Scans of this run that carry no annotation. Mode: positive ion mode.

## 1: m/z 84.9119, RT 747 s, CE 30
Ion m/z	int
84.912	100

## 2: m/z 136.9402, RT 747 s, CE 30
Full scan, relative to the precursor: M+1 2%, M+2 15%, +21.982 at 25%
Ion m/z	int
108.141	80
119.834	100

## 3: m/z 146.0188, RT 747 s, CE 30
Ion m/z	int
59.078	3
60.082	44
64.921	4
87.045	100
121.112	4

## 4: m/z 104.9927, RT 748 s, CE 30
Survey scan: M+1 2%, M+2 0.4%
Ion m/z	int
60.081	51
61.085	100
87.932	20

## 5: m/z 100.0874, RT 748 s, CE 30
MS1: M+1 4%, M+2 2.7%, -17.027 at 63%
Ion m/z	int
55.030	1
56.050	9
57.045	4
83.061	100
100.087	45

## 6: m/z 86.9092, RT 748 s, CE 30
Ion m/z	int
86.909	100

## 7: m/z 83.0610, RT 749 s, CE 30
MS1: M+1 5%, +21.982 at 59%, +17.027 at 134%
Ion m/z	int
54.035	1
55.030	1
55.055	1
56.050	6
83.061	100

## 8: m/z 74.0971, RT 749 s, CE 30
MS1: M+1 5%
Ion m/z	int
56.050	22
57.034	10
57.045	2
58.066	1
70.066	1
74.097	100

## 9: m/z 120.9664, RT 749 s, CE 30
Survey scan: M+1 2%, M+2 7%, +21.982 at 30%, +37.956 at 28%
Ion m/z	int
70.602	80
73.197	98
74.300	87
79.950	87
89.816	88
93.227	81
101.627	100
106.795	90
107.276	99

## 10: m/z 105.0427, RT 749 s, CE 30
Ion m/z	int
59.963	16
60.082	70
61.085	100

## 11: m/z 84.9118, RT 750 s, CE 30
Ion m/z	int
84.912	100

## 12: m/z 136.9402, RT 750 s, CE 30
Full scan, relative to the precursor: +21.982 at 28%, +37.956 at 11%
Ion m/z	int
64.900	100
80.978	84

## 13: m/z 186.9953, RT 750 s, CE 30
Ion m/z	int
104.993	100

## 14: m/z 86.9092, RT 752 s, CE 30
Ion m/z	int
86.909	100

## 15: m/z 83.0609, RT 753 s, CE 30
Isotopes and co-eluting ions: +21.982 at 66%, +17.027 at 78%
Ion m/z	int
54.035	1
55.030	1
55.055	2
56.050	5
83.061	100

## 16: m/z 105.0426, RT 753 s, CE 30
Ion m/z	int
50.944	17
60.082	86
61.085	100

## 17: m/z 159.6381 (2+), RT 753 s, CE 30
Ion m/z	int
55.055	11
59.050	2
60.082	56
83.050	12
101.060	100

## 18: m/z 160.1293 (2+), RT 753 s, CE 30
Ion m/z	int
55.055	14
59.050	2
60.082	56
61.085	4
83.050	14
84.053	2
101.060	100
102.064	10

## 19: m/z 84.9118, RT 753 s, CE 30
Ion m/z	int
84.912	100

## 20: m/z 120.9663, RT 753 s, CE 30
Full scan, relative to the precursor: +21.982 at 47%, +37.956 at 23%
Ion m/z	int
50.271	93
54.265	93
55.575	96
58.502	81
65.138	100
68.808	85
74.435	78
78.426	82
110.585	95

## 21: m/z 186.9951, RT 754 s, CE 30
Ion m/z	int
104.993	100

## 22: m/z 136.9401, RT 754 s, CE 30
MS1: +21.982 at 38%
Ion m/z	int
79.929	100
123.107	100

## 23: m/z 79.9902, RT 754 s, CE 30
Ion m/z	int
53.039	100
53.939	72
62.224	83
62.359	73
65.710	75
71.660	78
72.751	79

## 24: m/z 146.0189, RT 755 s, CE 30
Ion m/z	int
60.081	42
87.045	100

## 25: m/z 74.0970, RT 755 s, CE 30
Ion m/z	int
56.050	23
57.034	11
57.045	2
58.066	1
59.074	1
70.066	2
74.097	100

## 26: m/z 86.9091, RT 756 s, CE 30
Ion m/z	int
86.909	100

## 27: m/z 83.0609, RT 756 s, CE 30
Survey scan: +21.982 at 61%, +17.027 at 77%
Ion m/z	int
54.035	1
55.030	1
55.055	2
56.050	6
83.061	100

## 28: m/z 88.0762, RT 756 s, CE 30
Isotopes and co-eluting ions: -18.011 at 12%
Ion m/z	int
59.050	21
70.066	47
78.962	10
84.980	9
88.076	100

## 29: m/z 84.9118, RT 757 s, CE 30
Ion m/z	int
84.912	100
84.963	1

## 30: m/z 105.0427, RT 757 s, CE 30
Ion m/z	int
60.081	79
61.078	21
61.085	100

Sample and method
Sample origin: Mus musculus
Mass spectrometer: Thermo Q Exactive HF-X Orbitrap
Study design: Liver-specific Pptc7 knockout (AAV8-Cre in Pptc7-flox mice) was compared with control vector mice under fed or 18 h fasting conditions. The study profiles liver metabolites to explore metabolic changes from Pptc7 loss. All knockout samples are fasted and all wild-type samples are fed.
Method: HILIC positive mode
Extract: acetonitrile/methanol/water 4/4/2
Material: Liver
Treatment: fasting 18 h
Genotype: hepatic Pptc7 knockout
Project: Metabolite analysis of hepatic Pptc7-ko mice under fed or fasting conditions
